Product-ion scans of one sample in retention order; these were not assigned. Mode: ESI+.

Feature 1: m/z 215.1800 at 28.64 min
{"mz_values": [95.091,105.111,107.136,109.124,111.135,119.137,121.104,131.136,133.107,135.128,145.152,147.145,159.122,187.223], "intensity_values": [0.148,0.345,0.236,0.102,0.032,0.641,0.388,0.144,0.939,0.204,0.506,0.210,1.000,0.850]}

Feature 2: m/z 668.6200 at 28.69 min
{"mz_values": [311.334,369.366,370.361,371.334,633.117,650.659,651.575], "intensity_values": [0.215,0.388,1.000,0.668,0.021,0.117,0.151]}

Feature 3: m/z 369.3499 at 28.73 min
{"mz_values": [135.101,147.099,149.123,161.093,175.137,189.148,203.170,215.207,233.198,243.195,257.233,259.246,273.228,287.239], "intensity_values": [0.494,0.461,0.338,0.608,0.382,0.483,0.592,0.339,0.652,1.000,0.551,0.484,0.337,0.580]}

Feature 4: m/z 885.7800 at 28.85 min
{"mz_values": [577.838,578.711,579.666,580.689,599.725,600.710,601.802,602.688,605.795,606.751,627.817,628.751], "intensity_values": [0.045,0.069,0.044,0.073,0.458,0.942,0.497,0.687,0.050,0.095,0.563,1.000]}

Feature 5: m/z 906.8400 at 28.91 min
{"mz_values": [577.614,578.618,579.631,603.621,604.671,605.657,606.632,607.621,608.630,609.649,632.662,633.678,889.064,889.976], "intensity_values": [0.111,0.031,0.035,0.208,0.667,0.940,0.908,1.000,0.181,0.160,0.052,0.137,0.054,0.265]}

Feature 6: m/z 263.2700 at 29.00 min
{"mz_values": [104.992,132.138,245.226], "intensity_values": [0.031,1.000,0.042]}

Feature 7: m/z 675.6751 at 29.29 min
{"mz_values": [147.117,149.130,199.130,305.244,306.248,307.250,369.354,370.355,371.356], "intensity_values": [0.097,0.077,0.053,0.830,1.000,0.300,0.143,0.268,0.175]}

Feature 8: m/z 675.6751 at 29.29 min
{"mz_values": [305.235,306.228,307.272,369.343,370.447,371.444,657.709,658.585], "intensity_values": [0.752,1.000,0.428,0.264,0.034,0.029,0.039,0.046]}

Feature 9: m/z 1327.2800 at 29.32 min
{"mz_values": [395.212,651.430,923.706,930.986,963.044,1035.475,1090.397,1255.771,1270.110,1271.182,1279.201,1280.408,1286.184,1309.788], "intensity_values": [0.557,0.425,0.632,0.374,0.445,0.382,1.000,0.669,0.601,0.730,0.370,0.933,0.849,0.904]}

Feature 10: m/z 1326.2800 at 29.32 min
{"mz_values": [601.712,673.671,674.304,675.891,743.709,859.872,894.524,1129.278,1268.064,1279.808,1282.082,1290.361,1298.078,1308.371], "intensity_values": [0.342,0.922,0.331,1.000,0.558,0.435,0.305,0.418,0.364,0.346,0.323,0.798,0.626,0.678]}

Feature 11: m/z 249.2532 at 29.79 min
{"mz_values": [118.126,132.117,189.174,231.140], "intensity_values": [0.307,1.000,0.023,0.108]}

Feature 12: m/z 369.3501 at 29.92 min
{"mz_values": [135.171,147.115,161.146,175.183,189.159,203.176,215.151,233.213,243.206,257.237,259.248,273.226,287.231,369.353], "intensity_values": [0.149,0.135,0.196,0.112,0.128,0.141,0.094,0.173,0.269,0.161,0.160,0.110,0.180,1.000]}

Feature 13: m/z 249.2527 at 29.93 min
{"mz_values": [118.102,132.123,189.061,231.136], "intensity_values": [0.304,1.000,0.025,0.100]}

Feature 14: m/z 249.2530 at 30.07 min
{"mz_values": [118.119,132.118,189.057,191.100,203.240,207.229,231.191], "intensity_values": [0.301,1.000,0.026,0.021,0.029,0.021,0.101]}

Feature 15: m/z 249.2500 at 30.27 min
{"mz_values": [118.110,132.112,207.128,231.164], "intensity_values": [0.256,1.000,0.026,0.090]}

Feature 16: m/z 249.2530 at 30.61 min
{"mz_values": [118.148,132.166,191.188,203.166,231.162], "intensity_values": [0.301,1.000,0.022,0.022,0.124]}

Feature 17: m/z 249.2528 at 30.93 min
{"mz_values": [118.138,132.140,189.068,231.152], "intensity_values": [0.283,1.000,0.022,0.116]}

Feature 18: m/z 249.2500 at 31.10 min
{"mz_values": [118.116,132.138,189.134,231.155], "intensity_values": [0.276,1.000,0.024,0.117]}

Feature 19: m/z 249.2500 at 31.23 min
{"mz_values": [118.144,132.148,231.141], "intensity_values": [0.293,1.000,0.132]}

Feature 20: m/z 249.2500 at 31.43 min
{"mz_values": [118.130,132.123,189.137,231.184], "intensity_values": [0.280,1.000,0.025,0.117]}

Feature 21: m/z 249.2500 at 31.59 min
{"mz_values": [118.124,132.133,231.127], "intensity_values": [0.262,1.000,0.122]}

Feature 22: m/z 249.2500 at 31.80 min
{"mz_values": [118.107,132.116,189.190,203.064,207.135,213.129,231.172], "intensity_values": [0.309,1.000,0.024,0.023,0.022,0.020,0.123]}

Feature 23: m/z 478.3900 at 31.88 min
{"mz_values": [291.157,363.223,391.321,393.202,415.306,417.419,418.246,419.217,420.273,421.204,442.167,443.305,460.352,461.351], "intensity_values": [0.117,0.114,0.224,0.158,0.119,0.136,0.348,0.463,0.268,0.216,0.107,0.237,0.783,1.000]}

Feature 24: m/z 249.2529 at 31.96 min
{"mz_values": [118.104,132.111,189.046,203.227,207.136,231.107], "intensity_values": [0.285,1.000,0.032,0.027,0.030,0.141]}

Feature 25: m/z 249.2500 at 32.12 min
{"mz_values": [118.139,132.115,189.138,207.184,231.148], "intensity_values": [0.277,1.000,0.020,0.022,0.120]}

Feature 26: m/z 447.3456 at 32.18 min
{"mz_values": [85.080,99.078,100.080,141.095,142.116,289.157,290.151,307.185,308.192,388.135,413.274,430.173,431.183,447.351], "intensity_values": [0.338,0.236,0.079,0.925,0.443,0.568,1.000,0.195,0.293,0.074,0.065,0.297,0.276,0.911]}

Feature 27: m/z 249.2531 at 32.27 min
{"mz_values": [118.143,132.133,189.154,231.123], "intensity_values": [0.291,1.000,0.022,0.119]}

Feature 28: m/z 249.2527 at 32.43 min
{"mz_values": [118.154,132.145,189.146,203.216,231.187], "intensity_values": [0.313,1.000,0.021,0.024,0.128]}

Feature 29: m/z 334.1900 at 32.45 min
{"mz_values": [97.106,104.979,109.126,113.125,169.138,215.157,274.102,274.870,275.823,292.103,306.131,316.202,317.200,334.191], "intensity_values": [0.037,0.030,0.037,0.034,0.049,0.135,0.043,0.030,0.051,0.039,0.036,0.230,0.190,1.000]}

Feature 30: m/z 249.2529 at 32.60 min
{"mz_values": [118.098,132.117,203.183,207.003,231.143], "intensity_values": [0.291,1.000,0.020,0.028,0.120]}

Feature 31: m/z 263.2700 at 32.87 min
{"mz_values": [104.992,132.138], "intensity_values": [0.090,1.000]}

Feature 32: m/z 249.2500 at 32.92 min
{"mz_values": [118.146,132.124,189.231,231.158], "intensity_values": [0.292,1.000,0.020,0.123]}

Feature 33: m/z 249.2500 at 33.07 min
{"mz_values": [118.137,132.080,189.118,203.111,221.192,231.096], "intensity_values": [0.279,1.000,0.022,0.033,0.023,0.126]}

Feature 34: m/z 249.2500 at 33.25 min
{"mz_values": [118.102,132.119,203.218,231.108], "intensity_values": [0.291,1.000,0.021,0.112]}

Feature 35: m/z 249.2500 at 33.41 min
{"mz_values": [118.145,132.117,189.153,203.194,207.143,231.182], "intensity_values": [0.285,1.000,0.031,0.021,0.021,0.117]}

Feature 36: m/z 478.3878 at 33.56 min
{"mz_values": [391.253,393.230,415.452,417.465,418.299,419.223,420.218,421.231,433.205,435.296,442.340,443.164,460.196,461.331], "intensity_values": [0.109,0.168,0.093,0.123,0.340,0.365,0.213,0.227,0.096,0.091,0.105,0.207,0.809,1.000]}

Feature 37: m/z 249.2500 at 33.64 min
{"mz_values": [118.080,132.081,203.073,231.146], "intensity_values": [0.304,1.000,0.024,0.124]}

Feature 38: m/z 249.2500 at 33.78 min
{"mz_values": [118.107,132.130,191.174,203.233,231.133], "intensity_values": [0.283,1.000,0.020,0.021,0.123]}

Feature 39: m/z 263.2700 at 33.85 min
{"mz_values": [104.992,132.138], "intensity_values": [0.084,1.000]}

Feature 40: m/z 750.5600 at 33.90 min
{"mz_values": [620.490,646.602,665.169,666.207,676.572,690.454,691.492,692.544,706.531,714.452,715.568,731.868,732.775,733.592], "intensity_values": [0.144,0.105,0.459,0.117,0.131,0.473,0.126,0.232,0.164,0.134,0.116,0.378,1.000,0.339]}

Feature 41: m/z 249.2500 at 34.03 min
{"mz_values": [118.136,132.161,189.122,231.133], "intensity_values": [0.327,1.000,0.028,0.109]}

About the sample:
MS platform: LTQ Velos ETD
Preparation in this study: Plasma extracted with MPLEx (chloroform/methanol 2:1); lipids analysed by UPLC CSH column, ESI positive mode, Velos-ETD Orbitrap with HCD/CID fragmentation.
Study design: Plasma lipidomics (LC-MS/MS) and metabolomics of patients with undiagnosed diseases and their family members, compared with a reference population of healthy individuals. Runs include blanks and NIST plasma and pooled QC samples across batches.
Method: LC-MS/MS lipidomics, positive mode
Run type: pooled QC
Title: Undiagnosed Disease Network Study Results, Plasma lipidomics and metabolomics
